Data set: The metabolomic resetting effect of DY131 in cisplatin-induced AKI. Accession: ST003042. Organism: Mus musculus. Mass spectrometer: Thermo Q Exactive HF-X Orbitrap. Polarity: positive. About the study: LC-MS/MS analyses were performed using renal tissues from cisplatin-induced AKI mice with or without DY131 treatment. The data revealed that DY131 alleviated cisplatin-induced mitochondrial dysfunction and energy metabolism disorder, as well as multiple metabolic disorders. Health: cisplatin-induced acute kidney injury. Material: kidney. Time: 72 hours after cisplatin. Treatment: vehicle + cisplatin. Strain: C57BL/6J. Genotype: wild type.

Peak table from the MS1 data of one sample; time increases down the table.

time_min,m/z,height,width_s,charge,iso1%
7.80,343.1,4.2e4,3,-,-
7.80,227.2,3.6e4,8,-,-
7.80,384.1,3.5e4,4,-,-
7.80,311.0,2.2e4,6,-,-
7.80,81.0,1.8e4,5,-,-
7.82,447.1,2.7e5,4,-,-
7.82,324.1,2.5e5,4,-,-
7.82,228.0,4.5e4,7,-,-
7.82,177.1,3.0e4,19,-,-
7.82,296.2,2.8e4,5,-,-
7.82,314.1,1.9e4,6,-,-
7.83,428.2,5.6e4,5,-,-
7.83,315.1,5.3e4,6,-,-
7.83,334.1,5.2e4,3,-,-
7.83,420.2,5.1e4,4,-,-
7.83,427.0,4.1e4,7,-,-
7.83,293.1,1.8e4,7,-,-
7.85,277.1,3.4e5,4,1,12
7.85,270.1,2.6e5,4,-,-
7.85,230.1,7.9e4,4,-,-
7.85,99.1,5.9e4,11,-,-
7.85,291.1,5.4e4,3,-,-
7.85,456.8,5.3e4,5,-,-
7.85,236.1,4.5e4,7,-,-
7.85,328.2,3.9e4,31,-,-
7.85,338.0,3.1e4,5,-,-
7.85,117.1,2.7e4,46,-,-
7.85,233.0,2.6e4,9,-,-
7.85,408.2,2.3e4,30,-,-
7.87,341.0,2.2e5,5,-,-
7.87,302.1,1.8e5,5,-,-
7.87,313.0,1.7e5,6,-,-
7.87,256.3,5.6e4,8,-,-
7.87,280.0,3.1e4,5,-,-
7.87,214.1,2.8e4,5,-,-
7.87,304.1,2.5e4,23,-,-
7.87,267.1,1.7e4,10,-,-
7.87,312.1,1.3e4,14,-,-
7.88,269.1,1.3e4,9,-,-
7.88,510.1,1.2e4,7,-,-
7.88,441.0,1.1e4,7,-,-
7.90,469.1,4.3e4,4,-,-
7.90,304.2,3.5e4,3,-,-
7.90,499.0,2.7e4,11,-,-
7.90,480.2,2.0e4,6,-,-
7.90,323.2,1.4e4,10,-,-
7.91,486.1,1.5e5,5,-,-
7.91,176.0,7.7e4,7,-,-
7.91,663.1,5.9e4,5,-,-
7.91,207.2,2.1e4,25,-,-
7.91,203.0,1.7e4,6,-,-
7.91,438.8,1.5e4,4,-,-
7.93,398.1,6.2e4,4,-,-
7.93,281.0,6.0e4,9,-,-
7.93,219.0,4.4e4,22,-,-
7.93,302.9,3.3e4,8,-,-
7.93,815.1,3.3e4,6,-,-
7.93,201.0,2.5e4,23,-,-
7.93,317.0,2.2e4,17,-,-
7.93,414.9,1.2e4,6,-,-
7.93,189.1,1.0e4,4,-,-
7.94,372.1,8.4e4,6,-,-
7.94,416.9,3.0e4,7,-,-
7.94,373.9,2.6e4,9,-,-
7.94,318.1,1.3e4,6,-,-
7.96,631.1,3.4e5,5,1,18
7.96,274.1,3.1e5,6,1,13
7.96,288.3,2.2e5,24,-,-
7.96,376.1,1.2e5,4,-,-
7.96,299.1,1.1e5,4,-,-
7.96,427.1,7.6e4,4,-,-
7.96,390.1,3.6e4,7,-,-
7.96,260.0,2.3e4,8,-,-
7.96,198.1,2.3e4,8,-,-
7.96,191.1,1.9e4,19,-,-
7.98,305.1,1.8e5,4,-,-
7.98,483.0,2.6e4,6,-,-
7.98,82.1,2.2e4,16,-,-
7.98,415.0,1.5e4,6,-,-
7.98,501.1,1.3e4,4,-,-
7.98,402.0,1.0e4,4,-,-
7.99,478.1,2.2e5,5,1,20
7.99,242.0,1.2e5,5,-,-
7.99,450.0,6.0e4,7,-,-
7.99,209.2,3.6e4,7,-,-
7.99,444.1,2.0e4,5,-,-
8.01,291.1,1.9e5,4,-,-
8.01,253.1,1.4e5,6,-,-
8.01,304.1,7.8e4,6,-,-
8.01,200.1,3.2e4,16,-,-
8.02,569.1,3.8e4,5,-,-
8.02,679.1,3.7e4,4,-,-
8.02,381.0,3.5e4,7,-,-
8.02,189.0,2.0e4,16,-,-
8.04,387.1,1.5e5,6,-,-
8.04,362.1,1.1e5,10,-,-
8.04,159.1,6.9e4,11,-,-
8.04,256.3,5.4e4,17,-,-
8.04,177.1,3.4e4,18,-,-
8.04,490.1,1.9e4,7,-,-
8.05,364.1,3.2e5,6,1,12
8.05,346.1,2.7e5,6,-,-
8.05,260.1,2.2e5,4,-,-
8.05,155.0,2.1e5,5,-,-
8.05,194.1,1.5e5,7,-,-
8.05,299.1,1.2e5,4,1,19
8.05,214.1,9.9e4,4,-,-
8.05,168.1,6.3e4,5,-,-
8.05,183.1,4.5e4,7,-,-
8.05,81.0,2.1e4,6,-,-
8.05,197.1,1.8e4,18,-,-
8.05,121.0,1.7e4,9,-,-
8.07,164.0,1.9e5,9,-,-
8.07,327.1,1.8e5,4,-,-
8.07,424.1,1.2e5,6,-,-
8.07,220.0,8.8e4,7,-,-
8.07,367.0,7.5e4,7,-,-
8.07,377.1,6.5e4,4,-,-
8.07,142.5,4.1e4,5,-,-
8.07,565.1,3.1e4,4,-,-
8.07,332.2,2.4e4,7,-,-
8.07,494.2,2.2e4,4,-,-
8.08,441.0,4.8e4,5,-,-
8.08,444.0,4.5e4,7,-,-
8.08,589.0,3.1e4,5,-,-
8.08,470.2,3.0e4,6,-,-
8.08,323.2,2.7e4,13,-,-
8.08,388.1,1.9e4,11,-,-
8.10,334.1,3.3e5,4,-,-
8.10,546.0,2.4e4,7,-,-
8.10,211.1,2.3e4,32,-,-
8.12,305.1,3.2e5,6,1,15
8.12,335.1,2.2e5,7,-,-
8.12,290.1,1.1e5,6,-,-
8.12,354.2,5.6e4,7,-,-
8.12,236.0,4.9e4,14,-,-
8.12,289.3,3.8e4,15,-,-
8.12,303.0,3.0e4,10,-,-
8.12,423.0,2.0e4,8,-,-
8.12,311.2,1.8e4,21,-,-
8.12,432.1,1.3e4,4,-,-
8.13,263.1,2.6e5,4,-,-
8.13,321.1,1.1e5,6,1,14
8.13,320.1,4.6e4,7,-,-
8.13,339.1,3.8e4,9,-,-
8.13,856.1,3.3e4,4,-,-
8.13,628.1,3.0e4,6,-,-
8.13,352.1,2.8e4,6,-,-
8.15,292.1,3.3e5,5,-,-
8.15,210.2,1.6e4,22,-,-
8.15,119.1,1.5e4,8,-,-
8.15,269.2,1.2e4,6,-,-
8.16,95.1,5.9e4,7,-,-
8.16,155.1,2.8e4,8,-,-
8.18,291.1,3.4e5,5,-,-
8.18,209.2,4.5e4,10,-,-
8.18,328.2,2.4e4,10,-,-
8.18,275.1,1.6e4,5,-,-
8.18,294.1,1.3e4,8,-,-
8.20,405.2,2.7e5,5,-,-
8.20,447.1,3.9e4,5,-,-
8.20,405.0,3.5e4,4,-,-
8.21,425.0,2.3e5,7,1,44
8.21,443.0,1.1e5,6,-,-
8.21,221.0,6.5e4,4,-,-
8.21,441.0,5.4e4,4,-,-
8.21,200.1,3.1e4,7,-,-
8.23,212.2,5.1e4,7,-,-
8.24,276.2,1.1e5,6,-,-
8.26,225.2,1.1e5,35,-,-
8.27,389.1,1.9e5,9,-,-
8.27,94.0,8.5e4,8,-,-
8.27,325.1,6.7e4,6,-,-
8.27,74.1,5.3e4,40,-,-
8.29,99.0,3.7e5,11,-,-
8.29,166.0,3.6e5,9,-,-
8.29,427.1,3.4e5,6,-,-
8.29,240.1,2.2e5,22,-,-
8.29,399.1,1.7e5,12,-,-
8.29,451.1,9.8e4,7,-,-
8.29,236.1,7.7e4,53,-,-
8.29,366.1,6.0e4,14,-,-
8.29,85.1,5.1e4,15,-,-
8.30,140.0,1.9e5,11,-,-
8.30,152.1,8.1e4,90,-,-
8.33,338.1,3.8e5,5,-,-
8.36,264.0,1.9e5,11,-,-
8.36,238.1,1.7e5,6,-,-
8.36,342.0,5.8e4,10,-,-
8.36,324.2,5.0e4,7,-,-
8.38,378.0,2.6e5,4,-,-
8.38,340.0,1.3e5,15,-,-
8.38,565.1,6.5e4,5,-,-
8.38,198.1,6.0e4,5,-,-
8.39,318.2,1.7e5,4,-,-
8.39,143.1,7.9e4,8,-,-
8.39,74.0,3.5e4,4,-,-
8.43,277.1,5.4e4,14,-,-
8.43,207.0,2.8e4,48,-,-
8.43,164.0,2.3e4,10,-,-
8.44,256.3,6.2e4,25,-,-
8.46,550.0,2.7e5,3,1,14
8.46,256.1,1.6e5,10,-,-
8.46,508.0,1.4e5,5,-,-
8.46,527.1,5.0e4,6,-,-
8.46,224.1,4.1e4,8,-,-
8.46,200.1,2.8e4,6,-,-
8.47,187.1,4.8e4,71,-,-
8.47,414.2,3.4e4,8,-,-
8.47,284.2,2.6e4,10,-,-
8.47,460.0,2.4e4,6,-,-
8.49,433.2,4.1e4,4,-,-
8.49,708.3,2.5e4,6,-,-
8.49,191.0,2.1e4,29,-,-
8.49,941.0,1.7e4,8,-,-
8.50,276.2,1.7e5,5,-,-
8.50,406.1,1.3e5,4,-,-
8.50,425.0,8.6e4,7,1,16
8.50,237.2,7.6e4,23,-,-
8.50,694.7,4.8e4,4,-,-
8.50,195.1,3.3e4,12,-,-
8.50,306.1,1.7e4,11,-,-
8.52,345.1,3.1e5,7,1,13
8.52,292.0,2.5e4,34,-,-
8.54,223.1,1.4e5,5,-,-
8.54,379.0,1.0e5,4,-,-
8.54,150.1,3.4e4,20,-,-
8.54,210.2,2.0e4,13,-,-
8.54,580.0,2.0e4,6,-,-
8.55,556.1,5.0e4,6,-,-
8.55,317.0,2.5e4,56,-,-
8.57,464.1,1.5e5,5,-,-
8.58,139.1,5.2e4,21,-,-
8.58,391.1,4.2e4,6,-,-
8.58,159.1,3.7e4,5,-,-
8.60,566.0,1.4e5,3,-,-
8.60,458.0,6.1e4,7,-,-
8.60,80.0,4.1e4,22,-,-
8.60,412.1,2.8e4,6,-,-
8.60,325.2,2.0e4,16,-,-
8.60,221.1,1.6e4,26,-,-
8.61,394.1,1.8e5,7,-,-
8.61,143.1,8.8e4,43,-,-
8.61,361.1,3.9e4,8,-,-
8.61,259.1,3.1e4,13,-,-
8.61,196.0,2.5e4,34,-,-
8.61,521.0,1.8e4,13,-,-
8.63,363.1,2.7e5,4,1,14
8.63,225.2,6.9e4,5,-,-
8.63,461.1,4.9e4,3,-,-
8.63,184.8,2.9e4,9,-,-
8.63,266.1,2.2e4,9,-,-
8.65,155.1,3.4e4,93,-,-
8.65,427.1,1.5e4,13,-,-
8.66,153.1,9.9e4,81,-,-
8.66,95.1,6.3e4,29,-,-
8.66,82.0,8.8e3,4,-,-
8.68,284.2,2.0e4,43,-,-
8.68,255.1,1.7e4,6,-,-
8.68,279.1,1.2e4,7,-,-
8.68,299.2,9.8e3,14,-,-
8.69,375.2,2.3e5,3,-,-
8.69,133.1,1.4e5,13,-,-
8.69,285.1,1.0e5,12,-,-
8.69,115.1,4.3e4,28,-,-
8.69,1037.2,3.8e4,4,-,-
8.69,179.1,1.9e4,5,-,-
8.71,205.2,1.4e5,20,-,-
8.71,225.2,6.7e4,6,-,-
8.71,337.1,5.0e4,38,-,-
8.71,244.2,1.8e4,6,-,-
8.71,307.1,1.3e4,10,-,-
8.71,267.1,9.1e3,9,-,-
8.73,948.5,2.3e5,4,-,-
8.73,948.2,2.3e5,4,1,64
8.73,948.7,1.7e5,5,-,-
8.73,948.0,1.3e5,4,-,-
8.73,269.1,1.9e4,54,-,-
8.73,333.9,1.9e4,10,-,-
8.74,310.2,7.2e4,26,-,-
8.74,177.1,2.4e4,28,-,-
8.74,302.1,1.4e4,10,-,-
8.74,215.1,1.3e4,6,-,-
8.74,220.0,8.7e3,4,-,-
8.76,484.3,3.0e5,5,1,25
8.76,373.9,1.9e4,18,-,-
8.76,420.3,8.7e3,8,-,-
8.77,664.8,3.3e5,5,1,29
8.77,665.3,2.3e5,6,-,-
8.77,673.3,7.1e4,5,-,-
8.77,209.2,5.4e4,10,-,-
8.77,673.8,5.0e4,7,-,-
8.77,281.0,2.1e4,10,-,-
8.79,288.3,2.1e5,29,-,-
8.79,225.2,7.9e4,9,-,-
8.79,294.2,2.0e4,24,-,-
8.79,198.1,1.9e4,22,-,-
8.81,280.2,2.8e4,95,-,-
8.81,145.1,2.2e4,11,-,-
8.81,210.2,2.0e4,10,-,-
8.81,276.0,1.0e4,10,-,-
8.82,197.1,4.7e4,9,-,-
8.82,298.0,1.4e4,11,-,-
8.84,116.1,2.6e5,30,-,-
8.84,158.1,8.3e4,13,-,-
8.84,328.7,7.4e4,5,-,-
8.84,279.7,3.7e4,7,-,-
8.84,329.2,2.8e4,5,-,-
8.84,195.1,2.5e4,7,-,-
8.84,311.2,2.1e4,65,-,-
8.84,183.1,2.0e4,51,-,-
8.84,253.2,1.1e4,7,-,-
8.84,81.1,8.3e3,13,-,-
8.85,325.2,2.6e4,21,-,-
8.85,179.1,1.9e4,10,-,-
8.87,288.3,2.0e5,11,1,18
8.87,191.1,1.7e5,9,-,-
8.87,709.8,1.3e4,6,-,-
8.89,161.1,4.5e4,5,-,-
8.89,380.9,1.5e4,18,-,-
8.89,135.1,1.3e4,6,-,-
8.90,237.2,6.9e4,6,-,-
8.90,255.1,1.6e4,6,-,-
8.92,301.2,7.0e4,4,-,-
8.92,134.1,1.3e4,6,-,-
8.92,215.1,1.3e4,6,-,-
8.93,209.1,6.3e4,7,-,-
8.93,320.2,4.4e4,23,-,-
8.95,110.1,2.4e5,69,-,-
8.95,129.1,8.7e4,15,-,-
8.95,801.4,1.6e4,7,-,-
8.95,277.1,1.5e4,30,-,-
8.96,976.4,7.8e4,3,-,-
8.96,798.8,5.4e4,5,-,-
8.98,891.5,4.4e4,4,-,-
8.98,167.0,3.9e4,52,-,-
8.98,879.0,3.3e4,4,-,-
8.98,891.8,3.3e4,7,-,-
8.98,179.1,1.9e4,10,-,-
8.98,279.0,1.4e4,31,-,-
9.00,240.1,6.9e4,5,-,-
9.00,891.1,3.2e4,4,-,-
9.00,976.7,2.4e4,6,-,-
9.00,91.1,2.4e4,109,-,-
9.00,210.1,1.9e4,29,-,-
9.00,810.5,1.8e4,5,-,-
9.01,218.1,1.0e5,4,-,-
9.01,224.1,4.6e4,98,-,-
9.01,217.1,2.4e4,32,-,-
9.03,289.2,3.8e4,8,-,-
9.03,364.2,3.6e4,5,-,-
9.03,177.1,2.9e4,6,-,-
9.03,195.1,2.2e4,11,-,-
9.03,420.3,1.2e4,15,-,-
9.04,434.7,1.2e5,5,-,-
9.04,225.2,1.0e5,11,-,-
9.04,435.2,4.7e4,5,-,-
9.04,322.2,2.2e4,29,-,-
9.04,297.9,1.7e4,16,-,-
9.04,373.9,1.5e4,5,-,-
9.06,83.1,2.2e5,22,-,-
9.06,209.2,6.6e4,7,-,-
9.07,312.2,2.8e4,5,-,-
9.07,192.1,9.4e3,8,-,-
9.09,144.1,1.3e5,5,-,-
9.09,491.8,1.1e5,4,-,-
9.09,177.1,2.7e4,15,-,-
9.11,427.7,5.8e4,5,-,-
9.11,211.1,2.7e4,47,-,-
9.11,72.1,8.1e3,12,-,-
9.12,225.2,1.0e5,13,-,-
9.12,236.1,7.4e4,6,-,-
9.12,385.7,7.2e4,4,-,-
9.12,193.1,6.5e4,7,-,-
9.12,195.1,2.7e4,8,-,-
9.12,536.2,2.5e4,28,-,-
9.12,322.2,2.4e4,16,-,-
9.12,244.2,2.3e4,43,-,-
9.12,270.1,1.6e4,52,-,-
9.12,81.1,1.3e4,15,-,-
9.14,188.2,2.7e5,42,-,-
9.14,310.2,8.4e4,63,-,-
9.14,237.2,7.1e4,14,-,-
9.14,289.2,4.7e4,6,-,-
9.14,123.6,3.5e4,4,-,-
9.14,117.1,3.3e4,21,-,-
9.14,230.2,1.3e4,10,-,-
9.14,263.0,1.2e4,52,-,-
9.14,282.2,1.1e4,24,-,-
9.15,74.1,4.9e4,49,-,-
9.17,179.1,1.2e5,5,-,-
9.17,214.6,5.1e4,6,-,-
9.17,215.1,1.2e4,19,-,-
9.18,186.1,8.1e4,8,-,-
9.18,209.2,7.4e4,9,-,-
9.18,308.2,3.2e4,86,-,-
9.18,779.6,1.0e4,7,-,-
9.18,299.2,7.5e3,12,-,-
9.20,236.1,6.3e4,9,-,-
9.20,179.6,2.6e4,4,-,-
